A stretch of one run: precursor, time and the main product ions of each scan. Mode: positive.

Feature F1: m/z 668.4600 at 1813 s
         m/e        Abund
=========================
    410.2473         1000
    476.3114          628
    494.3486          616
    392.1938          320
    632.3872          243
    477.3863          186
    495.3566          175
    411.2278          162
    633.3986           88
    236.2047           50
    393.2172           41
    549.2291           40

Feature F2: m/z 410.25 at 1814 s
         m/e        Abund
=========================
    236.1732         1000
    374.1829          464
    392.2758          446
    249.0568          167
    144.1177           95
    237.2192           90
    289.0935           72
    393.3208           70
    375.0913           61
    140.9695           41

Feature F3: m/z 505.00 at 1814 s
         m/e        Abund
=========================
    487.1627         1000
    333.2921          416
    486.0471          190
    413.1837          156
    195.0455          107
    469.1976           97
    241.0955           80
    443.9283           74
    282.0213           71
    488.1600           65
    281.0753           64
    473.3847           62
    460.2685           49
    259.1920           48
    445.4340           46
    476.2261           46
    296.2003           45
    403.1638           42

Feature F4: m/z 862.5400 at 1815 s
         m/e        Abund
=========================
    845.3762         1000
    844.6368          427
    635.2940          129
    846.3884          121
    844.0030           73
    353.1431           59
    343.1099           48
    309.0966           43

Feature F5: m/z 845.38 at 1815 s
         m/e        Abund
=========================
    502.3854         1000
    635.3741          828
    560.3358          687
    542.3557          451
    826.5773          434
    520.3663          430
    801.2833          360
    827.6235          355
    308.9567          310
    561.3342          269
    353.1684          250
    342.7408          231
    397.1440          209
    504.4734          205
    503.3549          184
    298.9629          179
    521.4316          165
    265.1253          143
    591.2315          141
    766.5190          141
    516.3408          132
    547.3047          132
    692.4362          131
    562.7899          118
    757.3644          117
    588.5867          112
    666.5709          112
    532.1908          107
    274.1399          106
    492.3231           95
    484.8896           93
    519.3036           92
    546.3083           90
    440.2578           87
    537.4877           83
    617.4111           83

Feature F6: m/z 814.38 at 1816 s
         m/e        Abund
=========================
    796.5274         1000
    795.5276          333
    794.4865          135
    797.4730           75

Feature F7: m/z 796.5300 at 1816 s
         m/e        Abund
=========================
    538.3986         1000
    494.4384          598
    520.4716          591
    476.3478          492
    529.4167          397
    485.2844          367
    484.3652          280
    467.2516          241
    303.2997          227
    466.2946          208
    528.3784          194
    547.3434          141
    537.5108          129
    477.3921          104
    301.2647           90
    495.3192           88
    530.4385           88
    236.2402           85
    778.5157           79
    373.2290           76
    519.4462           64
    693.3906           64
    493.2651           61
    417.2220           54
    539.4730           54
    692.4764           48
    548.4127           45
    536.4631           43
    468.2311           43

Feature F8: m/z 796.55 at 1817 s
         m/e        Abund
=========================
    538.3277         1000
    494.3535          840
    476.2876          676
    303.2249          642
    520.3295          617
    539.3061          288
    477.3895          234
    495.3972          193
    777.5175          188
    778.5336          156
    305.2497          140
    693.4770          124
    521.4162          123
    417.3381          115
    304.2628          112
    435.2079           99
    779.4539           95
    692.7359           70
    359.3058           64
    361.3229           57
    275.2231           56
    480.4418           47
    707.5866           44
    523.5477           40
    373.2662           40

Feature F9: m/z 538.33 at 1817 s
         m/e        Abund
=========================
    303.1966         1000
    435.2611          612
    520.2601          248
    236.1547          229
    379.1315          174
    479.2460          156
    179.0911          139
    304.2567           98
    305.1349           98
    275.3249           89
    323.3898           85
    321.3775           85
    343.2883           67
    417.6572           66
    436.3958           59
    205.1660           59
    361.3010           55
    235.0626           51
    380.1304           42
    276.2230           42
    521.5446           41
    377.3066           41

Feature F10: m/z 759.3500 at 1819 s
         m/e        Abund
=========================
    591.3508         1000
    715.4235          954
    301.1092          757
    265.0520          692
    671.3248          655
    397.1925          546
    309.1343          467
    441.3373          396
    740.2396          328
    353.1805          313
    583.4304          303
    539.3037          264
    547.2271          240
    485.0053          236
    399.1920          226
    495.2766          207
    529.1721          202
    257.1346          202
    221.1654          193
    267.1184          158
    503.3391          142
    619.0680          137
    741.5746          135
    219.0908          120
    548.1860          107
    389.3404          106
    696.9866          105
    407.3279          102
    451.3052           97
    405.1436           96
    555.4879           75
    289.1669           67
    627.3626           67
    470.1968           66
    263.0168           66
    545.6669           66

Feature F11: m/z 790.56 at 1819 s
         m/e        Abund
=========================
    773.3619         1000
    772.6668          337
    771.4930          191
    591.3448           96
    315.0660           82
    309.1762           59
    353.1210           48
    265.0159           45
    729.2914           45
    774.4557           41

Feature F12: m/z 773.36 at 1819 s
         m/e        Abund
=========================
    315.1702         1000
    591.2395          830
    729.3941          687
    271.2250          685
    538.3820          597
    309.0619          490
    452.4155          480
    685.2318          443
    397.2101          436
    754.5732          406
    265.0743          390
    353.1233          267
    503.1480          259
    669.5690          240
    221.1169          228
    520.4986          226
    547.1960          207
    470.2740          177
    509.4261          162
    421.3948          161
    667.2238          161
    755.2791          145
    506.2373          140
    465.3400          134
    459.2161          134
    327.4013          126
    307.0374          123
    597.2424          119
    311.2788          118
    371.1704          114
    441.2546          111
    553.2236          103
    713.6829          101
    524.3942          100
    579.0998           96
    266.9147           94

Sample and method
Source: Ostreococcus marinus
Instrument: LTQ XL
Preparation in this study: Total lipid extracts of phytoplankton cultures analysed by LC-MS on an LTQ XL in positive ion mode.
Method: LTQ XL, positive mode
Extract: total lipid extract
Title: Eukaryotic marine phytoplankton cultures total lipid extracts positive mode
Tags: intact polar lipids, eukaryotic marine phytoplankton, phytoplankton cultures, lipids
